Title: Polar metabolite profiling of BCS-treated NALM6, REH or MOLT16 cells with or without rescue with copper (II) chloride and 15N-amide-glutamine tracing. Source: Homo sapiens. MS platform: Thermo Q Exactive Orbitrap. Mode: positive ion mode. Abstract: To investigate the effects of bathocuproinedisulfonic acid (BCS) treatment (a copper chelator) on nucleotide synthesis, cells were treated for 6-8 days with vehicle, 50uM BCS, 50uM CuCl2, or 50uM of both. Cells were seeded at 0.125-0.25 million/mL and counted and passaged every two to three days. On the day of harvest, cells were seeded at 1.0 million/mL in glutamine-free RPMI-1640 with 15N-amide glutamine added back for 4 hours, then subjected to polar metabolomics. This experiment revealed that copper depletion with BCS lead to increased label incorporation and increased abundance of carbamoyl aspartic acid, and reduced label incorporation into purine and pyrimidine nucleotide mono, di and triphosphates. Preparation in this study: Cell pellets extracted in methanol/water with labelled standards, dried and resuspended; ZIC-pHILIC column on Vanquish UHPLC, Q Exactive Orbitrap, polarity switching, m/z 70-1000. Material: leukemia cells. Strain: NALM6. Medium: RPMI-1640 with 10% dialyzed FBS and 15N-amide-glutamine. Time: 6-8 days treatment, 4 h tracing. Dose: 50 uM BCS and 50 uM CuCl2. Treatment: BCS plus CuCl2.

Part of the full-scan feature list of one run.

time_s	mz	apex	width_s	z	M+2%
212	113.071	1.5e6	19	1	-
212	131.034	1.2e6	9	1	-
214	466.906	2.3e6	26	1	20
214	878.872	2.0e6	19	1	36
214	124.087	1.1e6	6	-	-
217	873.916	2.7e6	19	1	31
218	450.932	7.9e6	25	1	13
218	477.949	4.8e6	59	-	-
218	168.066	1.3e6	16	1	-
218	479.944	8.3e5	60	-	-
220	85.076	1.8e6	4	-	-
220	124.087	1.8e6	4	-	-
220	98.071	1.1e6	4	-	-
225	343.112	1.2e6	22	1	-
227	144.982	1.4e6	9	-	-
230	137.082	1.2e6	6	-	-
230	140.082	9.7e5	6	-	-
230	151.098	6.6e5	6	-	-
231	335.104	1.6e6	39	1	6
231	410.939	1.6e6	63	-	-
233	445.976	8.6e7	64	1	12
236	124.087	1.8e6	4	-	-
236	85.076	1.2e6	6	-	-
236	98.071	7.4e5	6	-	-
239	180.087	8.5e6	39	1	-
241	841.942	1.0e6	61	-	-
250	136.062	4.8e6	19	1	98
260	124.087	2.9e6	6	-	-
266	117.085	2.3e6	16	-	-
268	124.087	1.0e6	13	-	-
268	89.997	7.0e5	28	-	-
269	85.076	6.8e5	6	-	-
271	120.081	8.9e5	9	-	-
271	148.060	7.7e5	13	-	-
275	289.054	1.0e7	22	1	2
281	89.997	7.4e5	13	-	-
287	112.087	1.2e6	6	-	-
287	101.071	1.0e6	7	-	-
287	73.076	9.7e5	6	-	-
287	120.066	7.3e5	25	-	-
287	111.092	7.3e5	7	-	-
288	148.060	1.2e6	17	-	-
288	254.124	1.0e6	25	1	-
291	166.086	1.0e7	23	1	1
291	124.087	1.3e6	6	-	-
291	255.043	1.2e6	6	-	-
292	176.114	1.7e7	25	-	-
292	129.105	1.1e7	23	-	-
292	120.081	5.2e6	25	1	-
292	220.118	3.0e6	83	-	-
292	175.110	1.4e6	20	-	-
292	89.997	8.8e5	12	-	-
292	128.101	7.8e5	23	-	-
300	148.061	1.2e6	44	-	-
311	120.081	1.7e6	15	-	-
313	144.982	2.6e6	94	-	-
313	88.076	1.1e6	10	1	-
314	413.993	1.7e6	48	-	-
314	86.096	1.5e6	7	-	-
314	89.997	1.1e6	22	-	-
314	813.971	6.6e5	71	-	-
323	92.110	1.2e6	13	-	-
324	132.102	1.3e7	29	1	-
324	89.997	1.2e6	12	-	-
326	139.119	7.6e6	29	-	-
326	413.982	1.3e6	49	-	-
330	414.033	7.5e5	80	-	-
333	124.087	7.9e5	7	-	-
334	414.004	1.5e8	73	1	8
334	809.974	2.9e7	70	1	23
334	378.967	2.0e6	80	1	-
334	89.997	1.4e6	13	-	-
340	144.982	1.9e6	9	-	-
342	89.997	1.0e6	9	-	-
342	129.056	7.9e5	25	-	-
343	127.061	7.9e5	25	-	-
343	353.115	7.5e5	13	1	-
345	124.087	6.8e6	6	1	-
345	144.982	2.0e6	26	-	-
347	86.096	6.8e6	12	-	-
350	284.069	6.7e5	4	-	-
352	132.102	2.5e7	22	1	-
352	139.119	1.4e7	22	1	1
352	118.086	3.4e6	22	1	-
352	245.065	7.7e5	32	1	-
353	364.988	3.8e6	77	1	9
353	92.110	3.2e6	22	-	-
355	86.096	7.0e6	16	1	-
356	351.009	3.2e6	48	1	-
356	263.075	1.6e6	36	-	-
358	168.011	2.7e6	58	1	5
358	319.019	8.7e5	69	1	-
359	156.072	1.6e6	6	-	-
359	150.058	1.0e6	6	-	-
371	188.071	2.5e6	23	1	-
371	205.097	1.7e6	23	1	-
374	150.058	8.6e6	22	1	5
374	133.032	3.2e6	25	-	-
374	109.063	8.1e5	25	-	-
374	160.060	7.4e5	40	-	-
